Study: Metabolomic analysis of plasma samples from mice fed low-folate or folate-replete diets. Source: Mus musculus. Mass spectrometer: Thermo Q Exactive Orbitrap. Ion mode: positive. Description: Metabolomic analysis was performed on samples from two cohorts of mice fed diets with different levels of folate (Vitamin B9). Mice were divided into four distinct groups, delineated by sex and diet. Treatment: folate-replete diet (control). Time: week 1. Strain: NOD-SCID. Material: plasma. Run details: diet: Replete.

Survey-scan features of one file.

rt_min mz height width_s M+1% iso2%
3.57 185.129 3.1e5 17 - -
3.57 85.028 2.2e5 11 - -
3.57 447.347 1.5e5 42 - -
3.57 110.071 1.3e5 23 - -
3.57 109.032 1.1e5 9 - -
3.57 92.082 1.1e5 21 - -
3.57 206.140 1.1e5 8 - -
3.59 130.065 4.5e5 62 - -
3.59 433.331 3.7e5 187 - -
3.59 253.227 2.0e5 33 - -
3.59 233.151 1.6e5 21 - -
3.59 786.673 1.3e5 8 - -
3.59 366.210 1.2e5 25 - -
3.59 209.129 1.1e5 14 - -
3.59 331.150 1.0e5 14 - -
3.59 208.108 1.0e5 26 - -
3.59 98.984 9.4e4 9 - -
3.59 100.112 9.3e4 24 - -
3.61 860.544 1.4e5 12 - -
3.61 281.149 1.3e5 30 - -
3.61 269.259 1.1e5 32 - -
3.61 255.243 1.1e5 21 - -
3.63 120.044 3.4e5 18 - -
3.63 872.768 2.1e5 79 - -
3.63 92.732 1.6e5 15 - -
3.63 150.121 1.1e5 26 - -
3.63 331.002 1.1e5 33 - -
3.65 95.060 9.5e5 174 - -
3.65 113.035 1.4e5 14 - -
3.67 139.050 5.9e5 21 - -
3.67 377.145 3.7e5 21 - -
3.67 257.149 3.6e5 108 - -
3.67 142.086 3.4e5 32 - -
3.67 85.028 3.2e5 14 - -
3.67 113.071 3.0e5 19 - -
3.67 804.070 1.4e5 9 117 -
3.67 116.115 1.1e5 111 - -
3.67 159.092 8.9e4 24 - -
3.67 71.049 8.1e4 18 - -
3.69 121.040 8.1e5 18 - -
3.69 212.085 3.4e5 20 - -
3.69 389.083 2.7e5 27 - -
3.69 160.097 2.6e5 20 - -
3.69 173.081 2.2e5 26 - -
3.69 127.050 1.2e5 24 - -
3.69 141.066 1.1e5 14 - -
3.69 792.551 1.1e5 11 - -
3.69 251.000 9.8e4 41 - -
3.71 204.123 1.6e5 28 - -
3.71 73.076 1.3e5 90 - -
3.71 599.503 1.2e5 59 - -
3.71 267.170 1.1e5 21 - -
3.71 824.614 1.0e5 26 - -
3.71 736.574 9.8e4 8 - -
3.71 180.088 8.1e4 15 - -
3.71 215.103 7.7e4 15 - -
3.73 212.091 7.0e5 8 - -
3.73 240.102 3.6e5 20 - -
3.73 251.212 1.5e5 28 - -
3.73 97.040 1.3e5 17 - -
3.73 151.116 1.2e5 19 - -
3.73 125.082 1.1e5 14 - -
3.73 232.060 9.9e4 14 - -
3.73 230.158 9.8e4 12 - -
3.75 151.061 4.7e5 12 - -
3.75 319.138 1.7e5 39 - -
3.75 205.118 1.3e5 15 - -
3.75 126.091 1.0e5 58 - -
3.75 109.076 9.6e4 17 - -
3.75 889.575 9.4e4 11 - -
3.75 860.612 9.3e4 37 - -
3.77 118.123 3.4e5 19 - -
3.77 245.149 3.3e5 47 - -
3.77 183.102 9.7e4 50 - -
3.77 120.081 8.3e4 10 - -
3.79 85.076 8.1e5 4 - -
3.79 312.130 1.6e5 19 - -
3.79 132.102 1.3e5 36 - -
3.79 770.566 1.3e5 62 - -
3.79 277.199 1.2e5 77 - -
3.79 122.060 1.2e5 28 - -
3.79 92.639 1.0e5 11 - -
3.79 175.090 1.0e5 26 - -
3.79 283.104 9.8e4 15 - -
3.79 157.170 9.7e4 26 - -
3.79 232.247 9.3e4 18 - -
3.80 229.155 7.0e5 32 - -
3.80 365.207 4.4e5 164 - -
3.80 212.087 4.0e5 45 - -
3.80 856.579 1.5e5 14 - -
3.80 161.096 1.1e5 18 - -
3.80 212.077 8.9e4 15 - -
3.80 92.844 7.9e4 15 - -
3.82 214.099 4.4e5 125 - -
3.82 313.248 2.3e5 43 - -
3.82 747.608 9.7e4 9 - -
3.84 797.586 1.5e5 43 - -
3.84 434.334 1.5e5 66 - -
3.84 139.075 1.1e5 37 - -
3.84 211.169 1.0e5 28 - -
3.86 150.055 1.2e6 15 - -
3.86 212.106 3.0e5 12 - -
3.86 213.094 2.9e5 191 - -
3.86 135.107 2.1e5 60 - -
3.86 731.604 1.0e5 5 - -
3.86 336.192 7.9e4 12 - -
3.88 249.185 1.3e5 51 - -
3.88 164.092 1.2e5 15 - -
3.88 147.984 9.5e4 19 - -
3.90 87.399 8.4e5 8 - -
3.90 282.010 3.5e5 13 - -
3.90 271.074 2.2e5 24 - -
3.90 384.221 2.1e5 51 - -
3.90 898.783 1.8e5 145 - -
3.90 152.071 8.9e4 8 - -
3.90 137.108 7.7e4 9 - -
3.92 90.177 2.1e5 46 - -
3.92 202.017 2.0e5 17 - -
3.92 839.631 1.4e5 77 - -
3.92 90.290 1.3e5 13 - -
3.92 236.073 9.8e4 24 - -
3.92 226.107 9.1e4 6 - -
3.92 167.034 8.7e4 7 - -
3.94 146.081 2.0e5 20 - -
3.94 280.162 1.1e5 18 - -
3.94 175.148 8.3e4 28 - -
3.96 231.134 5.6e5 30 - -
3.96 241.227 5.1e5 34 - -
3.96 212.012 1.5e5 20 - -
3.96 98.984 1.1e5 58 - -
3.98 209.102 2.2e5 27 - -
3.98 240.142 1.7e5 48 - -
3.98 353.207 1.6e5 60 - -
3.98 840.399 1.5e5 17 - -
3.98 240.036 1.5e5 22 - -
3.98 896.767 1.1e5 11 - -
3.98 213.160 9.3e4 8 - -
3.98 122.071 9.1e4 14 - -
4.00 276.196 4.5e5 179 - -
4.00 836.744 1.7e5 19 - -
4.00 786.673 1.3e5 33 - -
4.00 420.332 1.1e5 28 - -
4.00 366.210 1.0e5 15 - -
4.00 144.102 1.0e5 43 - -
4.00 878.807 9.9e4 8 - -
4.00 253.128 9.8e4 11 - -
4.00 745.556 9.1e4 12 - -
4.00 736.575 7.9e4 7 - -
4.02 137.046 4.4e5 18 - -
4.02 874.783 3.8e5 89 58 -
4.02 120.066 1.5e5 15 - -
4.02 92.082 1.1e5 28 - -
4.02 87.623 1.0e5 15 - -
4.02 498.345 1.0e5 14 - -
4.02 167.107 9.8e4 20 - -
4.02 195.138 9.6e4 19 - -
4.04 169.061 5.1e5 22 - -
4.04 231.124 2.3e5 128 - -
4.04 902.813 2.0e5 32 - -
4.04 243.134 1.7e5 32 - -
4.04 901.802 1.3e5 63 - -
4.04 138.066 1.1e5 40 - -
4.04 160.076 1.1e5 12 - -
4.04 193.159 8.5e4 9 - -
4.04 198.112 8.1e4 12 - -
4.06 87.399 8.2e5 7 - -
4.06 313.176 3.4e5 101 - -
4.06 275.248 2.8e5 45 - -
4.06 188.165 1.5e5 30 - -
4.06 180.102 1.4e5 43 - -
4.06 276.180 1.3e5 30 - -
4.06 198.132 1.0e5 17 - -
4.06 166.123 9.0e4 19 - -
4.06 126.055 8.6e4 5 - -
4.06 141.066 7.9e4 20 - -
4.06 228.123 7.9e4 9 - -
4.08 383.217 8.0e5 186 - -
4.08 206.081 5.7e5 19 - -
4.08 193.134 3.1e5 111 - -
4.08 262.201 1.8e5 45 - -
4.08 92.732 1.5e5 28 - -
4.08 188.071 1.1e5 19 - -
4.08 546.355 1.1e5 38 - -
4.08 87.622 1.1e5 48 - -
4.10 162.022 2.2e5 27 - -
4.10 430.379 1.2e5 44 - -
4.10 860.543 1.2e5 53 - -
4.10 816.640 1.2e5 17 - -
4.10 165.055 1.1e5 18 - -
4.10 849.771 1.1e5 8 - -
4.10 184.070 1.1e5 15 - -
4.10 791.622 1.1e5 13 - -
4.10 128.107 9.3e4 33 - -
4.10 792.551 8.5e4 5 - -
4.10 862.559 7.8e4 13 - -
4.12 156.102 1.8e5 32 - -
4.12 136.112 1.3e5 64 - -
4.12 254.102 1.2e5 24 - -
4.12 257.981 1.2e5 12 - -
4.12 173.117 1.1e5 53 - -
